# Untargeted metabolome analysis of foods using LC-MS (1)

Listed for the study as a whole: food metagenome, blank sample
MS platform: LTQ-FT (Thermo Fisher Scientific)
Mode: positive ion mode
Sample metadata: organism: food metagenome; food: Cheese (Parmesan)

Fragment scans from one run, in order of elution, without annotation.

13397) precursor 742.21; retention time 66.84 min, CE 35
405.9617:0.433  583.6276:0.293  643.4998:0.328  667.9860:0.260
676.2729:0.361  682.9387:0.345  690.0160:0.456  708.7038:0.351
711.2383:0.479  712.9008:0.515  722.3159:0.722  726.7665:0.829
729.7925:0.989  732.7719:1.000

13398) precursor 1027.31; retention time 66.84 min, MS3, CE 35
492.7810:0.377  586.4562:0.247  701.3971:0.747  728.4306:0.182
810.7781:0.222  918.7363:1.000

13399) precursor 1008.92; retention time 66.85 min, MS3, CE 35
403.5430:0.159  442.1976:0.380  720.7742:0.478  733.7369:0.159
810.6315:0.364  811.6760:0.303  885.5798:0.252  894.3035:0.379
917.8228:0.241  923.2498:0.572  956.5033:0.627  977.4869:0.402
982.5455:1.000  989.2456:0.148

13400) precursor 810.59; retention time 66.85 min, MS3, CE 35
474.3945:0.254  499.3340:0.221  516.4624:1.000  617.3691:0.264
619.6586:0.224  637.1483:0.401  651.4531:0.432  663.4918:0.519
696.5153:0.342  697.4733:0.609  749.3932:0.681  775.9937:0.209
792.6819:0.789  793.4623:0.212

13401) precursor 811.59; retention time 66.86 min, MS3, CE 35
294.5110:0.109  434.5070:0.152  458.7477:0.357  474.1791:0.088
500.5582:0.358  517.2527:0.501  634.3862:0.293  640.7862:0.233
679.4528:0.226  698.6329:0.995  776.3823:0.102  777.9318:0.854
793.5761:1.000  794.6183:0.299

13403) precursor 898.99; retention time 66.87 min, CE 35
805.7480:0.319  810.6474:1.000  811.5265:0.416  812.4464:0.295
818.7294:0.263  840.2382:0.323  861.6130:0.444  864.9398:0.486
869.7734:0.289  876.4826:0.271  879.0156:0.325  880.9904:0.750
883.0151:0.504  887.6667:0.316

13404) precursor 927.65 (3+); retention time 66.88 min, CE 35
810.5746:0.346  880.3095:0.370  881.2902:0.252  903.3682:0.290
908.7477:0.536  913.4853:0.242  976.1821:0.242  994.8189:0.275
1008.8118:0.283  1016.8019:0.354  1027.2827:1.000  1073.1547:0.285
1102.0035:0.268  1965.0695:0.363

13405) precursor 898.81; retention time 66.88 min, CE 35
810.5996:1.000  811.4590:0.367  815.6116:0.271  818.8022:0.284
829.1544:0.239  831.1405:0.380  861.8877:0.635  864.3129:0.292
874.5616:0.966  875.7209:0.251  878.4744:0.263  880.9877:0.324
883.0446:0.441  887.8373:0.578

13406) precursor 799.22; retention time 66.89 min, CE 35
406.1019:0.588  658.5278:0.350  706.5458:0.364  746.3365:0.468
755.9730:0.385  764.7269:0.460  768.6502:0.439  771.4091:0.586
774.4413:0.563  777.3114:1.000  779.6964:0.984  785.4385:0.799
786.8875:0.825  789.1406:0.400

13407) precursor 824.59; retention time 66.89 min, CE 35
405.8252:0.528  587.6288:0.424  705.0427:0.456  737.7379:0.286
759.7369:0.316  760.4178:0.353  793.4208:0.372  795.3012:0.551
798.1010:0.353  800.1880:0.372  804.9372:0.427  809.8283:0.854
810.8353:1.000  811.6486:0.819

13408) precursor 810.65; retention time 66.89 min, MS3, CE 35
451.5769:0.283  471.5569:0.160  516.3624:0.440  527.6924:0.115
619.7724:0.134  651.6390:0.154  662.6115:0.322  680.6672:0.310
697.3659:1.000  698.6398:0.217  713.7831:0.150  750.6312:0.184
793.1634:0.288  794.5572:0.712

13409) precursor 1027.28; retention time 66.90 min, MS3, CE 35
444.3745:0.152  810.3179:0.321  812.3779:0.133  863.3912:0.160
873.8340:0.382  920.9526:0.584  948.9142:0.418  949.5776:0.404
956.7203:0.419  988.8534:0.266  992.3940:0.956  1001.6508:0.646
1002.7095:0.121  1009.0781:1.000

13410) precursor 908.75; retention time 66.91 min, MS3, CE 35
422.2399:0.482  544.2822:0.109  613.4844:0.212  629.3905:0.167
721.1780:0.574  749.4846:0.188  784.4512:0.340  807.0110:0.464
817.9019:0.324  854.2386:0.376  871.5010:1.000  877.2853:0.419
880.6222:0.620  897.5037:0.829

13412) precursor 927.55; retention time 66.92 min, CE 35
810.5622:1.000  811.6244:0.450  874.1274:0.367  880.0198:0.848
881.0646:0.798  882.0218:0.448  882.9434:0.470  890.3408:0.735
892.7578:0.710  897.4162:0.449  908.6398:0.732  909.3888:0.740
911.7625:0.387  913.4014:0.718

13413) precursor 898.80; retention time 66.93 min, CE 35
658.5735:0.253  778.1110:0.214  810.5618:1.000  811.5189:0.510
812.5634:0.227  815.8491:0.192  843.1348:0.284  864.2647:0.344
864.9690:0.707  870.5035:0.265  874.6377:0.306  881.5068:0.615
882.7411:0.615  884.8707:0.491

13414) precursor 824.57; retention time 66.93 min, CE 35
405.9111:0.193  739.3247:0.257  792.6745:0.195  794.5892:0.266
798.2781:0.186  799.2318:0.209  804.6774:0.193  805.4278:0.223
809.2985:0.289  810.5495:1.000  811.5342:0.816  812.4444:0.183
814.1577:0.215  814.8162:0.206

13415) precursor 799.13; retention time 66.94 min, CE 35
406.0560:0.636  749.9022:0.552  753.4323:0.439  759.6315:0.682
767.6829:0.902  768.9909:0.472  771.0565:0.517  779.2214:0.977
780.1467:0.523  781.5264:0.717  783.7367:0.695  786.4424:1.000
788.6776:0.740  790.1959:0.453

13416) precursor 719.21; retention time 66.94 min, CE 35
405.7856:0.105  406.6580:0.060  550.5388:0.060  668.6063:0.062
673.2709:0.062  682.5451:0.060  694.3460:0.140  696.2256:0.140
704.2849:0.103  705.4213:0.348  706.2858:0.071  707.3640:1.000
708.1885:0.129  709.2205:0.590

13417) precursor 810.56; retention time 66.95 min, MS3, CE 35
233.1049:0.187  329.1224:0.142  358.3683:0.203  360.2094:0.226
499.3556:0.131  516.6997:0.108  517.4781:0.195  563.8755:0.181
617.7407:0.188  697.4543:1.000  713.8715:0.967  776.6761:0.102
777.3182:0.151  792.6623:0.193

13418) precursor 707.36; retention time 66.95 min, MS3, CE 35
346.6069:0.175  485.6349:0.219  588.2932:0.124  610.3367:0.274
671.7667:0.358  679.2913:0.235  686.9753:0.245  688.1281:0.127
689.4241:0.617  691.7756:0.230  694.1906:1.000  696.4664:0.214
698.0482:0.113  699.7839:0.178

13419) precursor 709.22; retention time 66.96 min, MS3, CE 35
550.1767:1.000  621.9743:0.878  630.7572:0.833  634.8636:0.269
650.7265:0.333  657.9179:0.107  662.6227:0.444  665.3881:0.472
691.8297:0.361

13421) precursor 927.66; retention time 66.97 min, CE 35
810.6719:0.893  811.7198:0.445  814.7300:0.419  818.5707:0.272
819.4047:0.330  826.6240:0.365  859.5508:0.296  866.0183:0.281
880.4072:0.820  882.3674:0.318  892.6130:0.405  902.9012:0.694
908.6845:1.000  913.8994:0.746

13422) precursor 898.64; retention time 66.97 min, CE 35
739.8591:0.241  781.3185:0.200  810.4482:1.000  830.8950:0.377
835.1871:0.340  840.5005:0.253  843.8593:0.257  861.0372:0.203
864.7099:0.457  867.1408:0.239  869.0614:0.531  870.5302:0.271
874.6074:0.402  880.9123:0.504

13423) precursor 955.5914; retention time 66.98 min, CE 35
664.3224:0.354  744.5598:0.364  746.6529:0.432  758.8984:0.390
761.6154:0.371  807.4926:0.871  846.8545:0.726  876.4697:0.557
878.7542:0.360  907.4457:1.000  911.8438:0.717  938.8109:0.625
940.6080:0.683  941.3869:0.440

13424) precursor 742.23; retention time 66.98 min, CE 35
406.2678:0.159  579.4483:0.328  584.1107:0.186  638.2907:0.137
643.4823:0.152  686.6813:0.163  708.8821:0.331  718.3286:0.157
720.4183:0.143  722.5861:0.213  729.5443:0.646  730.7231:0.359
731.6882:0.802  732.7628:1.000

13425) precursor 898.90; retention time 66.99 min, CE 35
733.4561:0.257  770.4963:0.263  809.7258:0.369  810.6391:1.000
811.6457:0.564  821.2503:0.352  848.5882:0.243  859.5018:0.372
864.7206:0.341  869.3502:0.248  871.6179:0.374  874.7148:0.492
881.3634:0.354  882.7979:0.899

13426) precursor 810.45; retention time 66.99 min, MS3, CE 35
332.2364:0.107  391.0317:0.149  516.5076:0.374  533.4119:0.158
566.2169:0.088  634.4993:0.088  662.5171:0.139  664.1180:0.199
679.5410:0.102  697.5375:1.000  733.3597:0.110  747.3510:0.246
748.2570:0.126  793.7135:0.296

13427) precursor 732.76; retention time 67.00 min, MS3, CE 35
389.6243:0.183  658.7091:0.419  659.5302:0.142  680.4763:1.000
692.1591:0.749

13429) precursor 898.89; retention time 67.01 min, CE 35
677.2770:0.281  740.1845:0.266  809.8671:0.605  810.7874:1.000
831.2258:0.293  835.1872:0.438  837.2668:0.305  863.0716:0.464
864.5494:0.482  865.3909:0.296  869.3317:0.601  881.1197:0.393
882.9655:0.622  884.6556:0.282

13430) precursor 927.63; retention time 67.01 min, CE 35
810.5699:0.623  811.5878:0.414  818.7487:0.465  860.5517:0.267
876.4781:0.314  879.7869:0.332  880.5547:0.466  882.4239:0.375
890.2549:0.306  892.4936:0.472  899.4938:0.349  903.1350:1.000
908.9995:0.820  912.9312:0.295
